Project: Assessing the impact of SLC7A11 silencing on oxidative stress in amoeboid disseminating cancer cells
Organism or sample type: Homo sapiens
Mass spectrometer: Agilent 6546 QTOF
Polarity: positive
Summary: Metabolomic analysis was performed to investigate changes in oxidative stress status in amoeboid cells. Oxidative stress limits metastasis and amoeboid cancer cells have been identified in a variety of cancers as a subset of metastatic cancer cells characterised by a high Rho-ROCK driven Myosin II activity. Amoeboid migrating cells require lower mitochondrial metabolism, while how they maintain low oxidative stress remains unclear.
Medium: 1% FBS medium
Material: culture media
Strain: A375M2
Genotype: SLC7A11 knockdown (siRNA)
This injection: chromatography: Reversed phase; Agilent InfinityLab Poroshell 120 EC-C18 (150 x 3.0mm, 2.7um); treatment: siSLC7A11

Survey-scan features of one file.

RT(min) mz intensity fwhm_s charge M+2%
7.61 131.037 2.0e4 8 - -
7.61 148.063 1.9e4 11 - -
7.61 509.137 1.8e4 12 1 -
7.61 262.040 1.7e4 8 - -
7.61 309.076 1.7e4 12 - -
7.61 145.052 1.5e4 13 - -
7.61 333.590 1.5e4 11 - -
7.61 289.070 1.5e4 6 - -
7.61 262.076 1.3e4 7 - -
7.61 214.072 1.2e4 12 - -
7.61 261.073 1.1e4 7 - -
7.61 101.055 9.7e3 10 - -
7.61 278.069 9.7e3 11 - -
7.61 184.095 8.2e3 7 - -
7.61 372.107 8.2e3 12 - -
7.62 434.123 3.4e4 13 1 -
7.62 210.094 3.0e4 13 - -
7.62 276.142 2.6e4 4 - -
7.62 301.571 1.8e4 11 2 -
7.62 247.127 1.7e4 4 - -
7.62 1486.407 1.5e4 9 - -
7.62 339.123 1.4e4 10 - -
7.62 428.091 1.2e4 12 - -
7.62 118.085 9.8e3 6 - -
7.62 356.088 9.0e3 11 - -
7.62 310.588 7.5e3 11 - -
7.62 118.016 7.3e3 11 - -
7.62 402.152 7.0e3 9 - -
7.62 293.058 6.7e3 13 - -
7.62 1576.389 6.7e3 8 - -
7.64 238.022 4.8e4 12 - -
7.64 341.092 4.3e4 11 2 -
7.64 1487.910 3.5e4 8 2 -
7.64 270.056 2.7e4 12 2 -
7.64 741.205 2.6e4 11 1 -
7.64 906.260 1.7e4 9 1 25
7.64 363.075 1.4e4 12 - -
7.64 614.167 9.6e3 11 - -
7.64 429.086 9.4e3 12 - -
7.64 342.056 7.3e3 15 - -
7.64 1486.911 7.2e3 6 - -
7.64 638.178 6.8e3 10 - -
7.66 246.045 5.0e4 12 - -
7.66 537.132 4.1e4 11 1 -
7.66 247.053 2.4e4 12 2 -
7.66 134.048 1.8e4 12 - -
7.66 364.095 1.6e4 11 2 -
7.66 109.051 9.8e3 12 - -
7.66 324.116 9.4e3 12 - -
7.66 478.095 9.0e3 11 - -
7.66 100.059 8.8e3 11 - -
7.66 112.021 8.6e3 14 - -
7.66 1491.409 7.5e3 8 - -
7.67 133.052 2.1e4 11 - -
7.67 140.015 1.8e4 11 - -
7.67 165.024 1.8e4 10 - -
7.67 269.563 1.3e4 9 2 -
7.67 294.066 1.3e4 12 - -
7.67 489.119 1.2e4 11 - -
7.67 233.057 8.4e3 17 - -
7.67 292.050 8.1e3 12 - -
7.67 185.036 7.9e3 9 - -
7.67 136.038 7.7e3 12 - -
7.67 170.025 7.0e3 12 - -
7.67 321.059 6.7e3 12 - -
7.67 1576.895 6.7e3 7 - -
7.69 412.085 5.1e4 12 1 12
7.69 143.080 4.9e4 13 1 -
7.69 156.064 4.9e4 12 1 -
7.69 102.054 3.5e4 12 - -
7.69 231.042 3.2e4 8 - -
7.69 384.090 3.1e4 12 1 -
7.69 473.094 2.8e4 12 1 14
7.69 136.074 2.4e4 7 - -
7.69 617.166 1.9e4 12 - -
7.69 725.197 1.7e4 8 - -
7.69 260.079 1.6e4 7 - -
7.69 108.043 1.1e4 17 - -
7.69 1510.389 1.1e4 11 - -
7.69 214.023 1.1e4 11 - -
7.69 131.992 9.5e3 11 - -
7.69 367.064 8.4e3 12 - -
7.69 360.076 8.2e3 10 - -
7.69 1664.371 6.7e3 11 - -
7.71 324.153 5.0e4 7 1 -
7.71 472.109 2.4e4 9 1 17
7.71 272.158 1.7e4 6 - -
7.71 252.169 1.0e4 7 - -
7.71 367.122 9.3e3 7 - -
7.71 418.223 9.1e3 7 - -
7.71 327.061 8.9e3 7 - -
7.71 369.210 8.3e3 6 - -
7.71 110.095 8.3e3 7 - -
7.71 873.249 8.2e3 7 - -
7.71 397.440 7.4e3 5 - -
7.71 278.147 6.7e3 6 - -
7.71 181.059 6.6e3 14 - -
7.72 958.117 4.5e4 6 1 16
7.72 120.043 4.0e4 5 - -
7.72 227.137 3.8e4 9 1 -
7.72 273.142 3.4e4 6 - -
7.72 330.163 3.1e4 5 1 -
7.72 942.149 2.2e4 6 1 35
7.72 783.158 2.2e4 7 - -
7.72 807.381 2.1e4 4 - -
7.72 210.140 1.9e4 9 - -
7.72 765.187 1.3e4 8 - -
7.72 379.195 1.1e4 6 - -
7.72 188.090 1.1e4 6 - -
7.72 211.142 1.0e4 7 - -
7.72 154.085 7.8e3 9 - -
7.72 363.603 7.3e3 15 - -
7.72 653.112 7.3e3 7 - -
7.72 477.204 6.8e3 6 - -
7.74 411.184 3.3e4 7 1 -
7.74 155.080 3.1e4 8 1 -
7.74 150.057 1.8e4 5 - -
7.74 498.535 1.4e4 5 - -
7.74 788.170 1.4e4 5 - -
7.74 289.077 1.3e4 4 - -
7.74 168.064 1.2e4 9 - -
7.74 964.130 1.1e4 6 - -
7.74 980.096 1.0e4 6 - -
7.74 257.054 1.0e4 6 - -
7.74 133.031 9.9e3 5 - -
7.74 284.158 9.8e3 4 - -
7.74 383.593 8.8e3 6 - -
7.74 1134.079 8.6e3 5 - -
7.74 167.116 7.9e3 12 - -
7.74 140.069 7.7e3 18 - -
7.74 996.064 7.3e3 6 - -
7.74 358.194 7.2e3 5 - -
7.74 410.554 7.1e3 5 - -
7.74 804.137 6.7e3 4 - -
7.76 295.124 4.8e4 7 1 -
7.76 433.166 4.8e4 6 1 32
7.76 294.103 2.9e4 9 1 -
7.76 176.970 2.0e4 7 - -
7.76 352.145 2.0e4 9 - -
7.76 279.098 1.8e4 6 - -
7.76 198.072 1.7e4 5 - -
7.76 452.134 1.7e4 7 - -
7.76 144.064 9.9e3 7 - -
7.76 671.192 8.0e3 4 - -
7.76 122.059 7.5e3 16 - -
7.76 367.146 6.5e3 8 - -
7.77 158.959 3.8e4 7 - -
7.77 426.101 3.5e4 5 - -
7.77 153.101 1.9e4 8 - -
7.77 384.112 1.8e4 5 - -
7.77 477.107 1.7e4 5 - -
7.77 313.137 1.6e4 8 - -
7.77 168.087 1.4e4 5 - -
7.77 554.141 1.3e4 5 - -
7.77 199.052 1.0e4 6 - -
7.77 302.193 8.9e3 5 - -
7.77 295.136 8.2e3 9 - -
7.77 252.071 8.1e3 5 - -
7.77 140.949 6.8e3 8 - -
7.77 520.025 6.7e3 6 - -
7.77 563.164 6.4e3 4 - -
7.79 277.077 5.2e4 7 1 -
7.79 213.121 4.9e4 10 1 -
7.79 167.080 4.8e4 10 - -
7.79 118.919 4.3e4 6 - -
7.79 310.126 3.6e4 9 - -
7.79 122.070 3.5e4 6 - -
7.79 169.132 3.4e4 10 1 -
7.79 273.057 3.0e4 5 - -
7.79 390.879 2.3e4 7 - -
7.79 279.063 1.6e4 5 - -
7.79 769.051 1.6e4 5 1 -
7.79 236.898 1.6e4 6 - -
7.79 116.940 1.5e4 6 - -
7.79 102.925 1.4e4 7 - -
7.79 428.826 1.1e4 5 - -
7.79 198.939 1.1e4 9 - -
7.79 477.006 9.2e3 8 - -
7.79 180.929 9.0e3 5 - -
7.79 110.974 8.9e3 5 - -
7.79 469.005 8.3e3 8 - -
7.79 281.105 7.5e3 4 - -
7.79 277.114 7.5e3 6 - -
7.79 633.206 7.4e3 14 - -
7.79 325.067 7.3e3 7 - -
7.79 218.938 7.1e3 8 - -
7.81 285.080 4.0e4 8 1 -
7.81 247.085 2.7e4 5 1 -
7.81 455.025 2.4e4 8 1 -
7.81 186.074 1.4e4 9 - -
7.81 293.042 1.2e4 7 - -
7.81 180.086 9.4e3 7 - -
7.81 412.860 9.1e3 16 - -
7.81 334.109 8.2e3 5 - -
7.82 486.121 3.0e4 5 1 -
7.82 275.108 1.3e4 6 - -
7.82 696.967 9.4e3 8 - -
7.82 508.104 9.0e3 6 - -
7.82 165.029 7.2e3 10 - -
7.84 429.231 5.0e4 8 1 -
